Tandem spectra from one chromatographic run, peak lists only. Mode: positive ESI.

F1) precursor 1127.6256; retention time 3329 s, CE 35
TOP, >50%: 1110.463. HIGH, 15-50%: 1108.810 / 509.449 / 670.570. MID, 4-15%: 621.205 / 544.332 / 615.866 / 303.764 / 1092.044.

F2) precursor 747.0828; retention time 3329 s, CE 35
TOP, >50%: 465.743 / 709.138 / 728.622. HIGH, 15-50%: 699.649 / 710.732 / 545.532 / 608.437 / 738.726 / 701.344 / 723.822 / 409.252.

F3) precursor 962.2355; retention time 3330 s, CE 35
TOP, >50%: 788.644.

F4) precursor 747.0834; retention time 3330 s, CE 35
TOP, >50%: 665.774 / 713.859 / 680.275. HIGH, 15-50%: 729.026 / 612.731 / 254.249 / 666.807 / 650.188 / 738.001.

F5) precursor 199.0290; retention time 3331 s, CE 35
TOP, >50%: 157.923 / 181.138. HIGH, 15-50%: 96.867 / 98.924. MID, 4-15%: 135.144 / 94.065 / 110.908 / 81.073 / 107.086 / 105.059 / 170.952 / 139.111 / 57.892 / 83.040.

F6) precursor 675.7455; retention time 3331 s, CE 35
TOP, >50%: 338.334 / 647.918 / 657.387. HIGH, 15-50%: 391.334 / 639.182 / 630.856 / 638.514. MID, 4-15%: 483.334 / 658.754 / 205.856.

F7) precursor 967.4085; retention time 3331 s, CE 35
TOP, >50%: 906.340 / 916.836 / 887.887. HIGH, 15-50%: 840.584 / 631.138. MID, 4-15%: 948.648.

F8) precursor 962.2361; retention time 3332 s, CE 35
TOP, >50%: 944.409 / 662.556 / 486.723. MID, 4-15%: 962.245 / 946.770.

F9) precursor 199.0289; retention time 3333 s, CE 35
TOP, >50%: 162.997 / 181.147 / 122.891 / 121.156 / 99.014 / 67.043. HIGH, 15-50%: 134.907 / 144.900 / 71.058 / 90.957 / 157.961. MID, 4-15%: 109.130 / 140.945 / 139.065.

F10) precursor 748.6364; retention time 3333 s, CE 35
TOP, >50%: 722.507 / 730.814. HIGH, 15-50%: 667.735.

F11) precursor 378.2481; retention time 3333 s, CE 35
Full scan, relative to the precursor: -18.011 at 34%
TOP, >50%: 361.382. HIGH, 15-50%: 243.047 / 343.162 / 138.993 / 289.119 / 347.340 / 167.166. MID, 4-15%: 239.145 / 233.251 / 328.801 / 189.093 / 138.015 / 311.205 / 359.271.

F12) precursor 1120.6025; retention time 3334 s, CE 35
TOP, >50%: 1099.991 / 990.010. HIGH, 15-50%: 879.055 / 1000.125 / 666.434 / 899.661 / 1046.060 / 1026.115. MID, 4-15%: 456.819.

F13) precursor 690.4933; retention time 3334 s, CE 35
TOP, >50%: 672.222. HIGH, 15-50%: 554.045 / 676.056 / 655.194 / 400.271 / 502.803 / 643.201 / 493.323. MID, 4-15%: 681.685.

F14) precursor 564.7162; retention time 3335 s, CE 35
TOP, >50%: 546.953 / 493.341 / 528.908 / 523.180 / 550.221 / 259.171. HIGH, 15-50%: 534.976 / 484.351 / 469.284. MID, 4-15%: 546.072.

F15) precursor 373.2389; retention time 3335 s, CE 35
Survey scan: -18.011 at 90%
TOP, >50%: 355.308. HIGH, 15-50%: 337.401 / 327.284. MID, 4-15%: 331.683 / 341.012 / 346.211 / 341.704 / 324.134 / 207.037 / 271.153 / 356.253 / 313.076 / 247.309 / 313.870.

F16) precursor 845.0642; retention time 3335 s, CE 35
TOP, >50%: 835.724. HIGH, 15-50%: 314.739 / 773.692.

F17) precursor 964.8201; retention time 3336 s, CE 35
TOP, >50%: 921.477 / 893.015. HIGH, 15-50%: 851.182 / 457.033 / 561.839.

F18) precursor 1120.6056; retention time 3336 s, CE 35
TOP, >50%: 921.413.

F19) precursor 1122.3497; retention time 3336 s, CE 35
TOP, >50%: 990.360. HIGH, 15-50%: 991.199 / 778.216 / 789.906 / 890.195 / 1098.975. MID, 4-15%: 1061.282 / 356.723 / 520.449.

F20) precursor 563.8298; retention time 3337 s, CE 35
TOP, >50%: 417.212 / 544.932 / 472.371. HIGH, 15-50%: 517.009 / 546.149 / 339.413 / 357.657 / 504.282 / 317.081 / 527.433 / 364.400.

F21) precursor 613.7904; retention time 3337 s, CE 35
TOP, >50%: 583.086. HIGH, 15-50%: 595.094 / 577.335 / 516.855 / 575.242. MID, 4-15%: 576.169 / 562.881.

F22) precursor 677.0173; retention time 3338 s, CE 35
TOP, >50%: 658.049 / 186.217. HIGH, 15-50%: 551.390 / 313.256.

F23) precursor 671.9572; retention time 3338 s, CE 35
TOP, >50%: 654.218 / 607.633. HIGH, 15-50%: 576.760 / 653.490 / 663.560 / 621.054. MID, 4-15%: 591.932 / 643.902 / 267.267 / 631.026.

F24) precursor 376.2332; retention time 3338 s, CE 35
TOP, >50%: 341.066 / 327.197. HIGH, 15-50%: 358.831 / 336.989 / 362.402 / 334.996 / 340.054 / 367.713 / 312.812 / 306.953. MID, 4-15%: 309.220 / 213.121 / 320.161 / 317.127.

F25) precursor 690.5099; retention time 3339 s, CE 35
TOP, >50%: 682.358 / 588.764. HIGH, 15-50%: 610.052 / 669.973 / 673.020 / 644.107 / 374.040 / 336.237 / 594.181 / 673.994 / 672.203 / 667.820 / 653.845 / 632.872.

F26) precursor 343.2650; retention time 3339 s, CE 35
TOP, >50%: 325.268. MID, 4-15%: 254.975 / 302.048. LOW, <4%: 265.086 / 307.919.

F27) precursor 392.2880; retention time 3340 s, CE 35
TOP, >50%: 280.218 / 231.265 / 142.922. HIGH, 15-50%: 149.013 / 144.892 / 324.960.

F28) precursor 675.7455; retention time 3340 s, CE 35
TOP, >50%: 413.210 / 638.164. HIGH, 15-50%: 659.005 / 649.961. MID, 4-15%: 499.784.

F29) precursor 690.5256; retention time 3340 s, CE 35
TOP, >50%: 682.449 / 401.216 / 637.081 / 654.123. HIGH, 15-50%: 673.628 / 572.766.

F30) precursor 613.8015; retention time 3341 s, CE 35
TOP, >50%: 210.128 / 597.584 / 530.589. HIGH, 15-50%: 595.049 / 492.870 / 487.570. MID, 4-15%: 596.293 / 349.086 / 405.188 / 352.310.

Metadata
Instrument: LTQ-FT (Thermo Fisher Scientific)
Sample: blank or medium control
Study: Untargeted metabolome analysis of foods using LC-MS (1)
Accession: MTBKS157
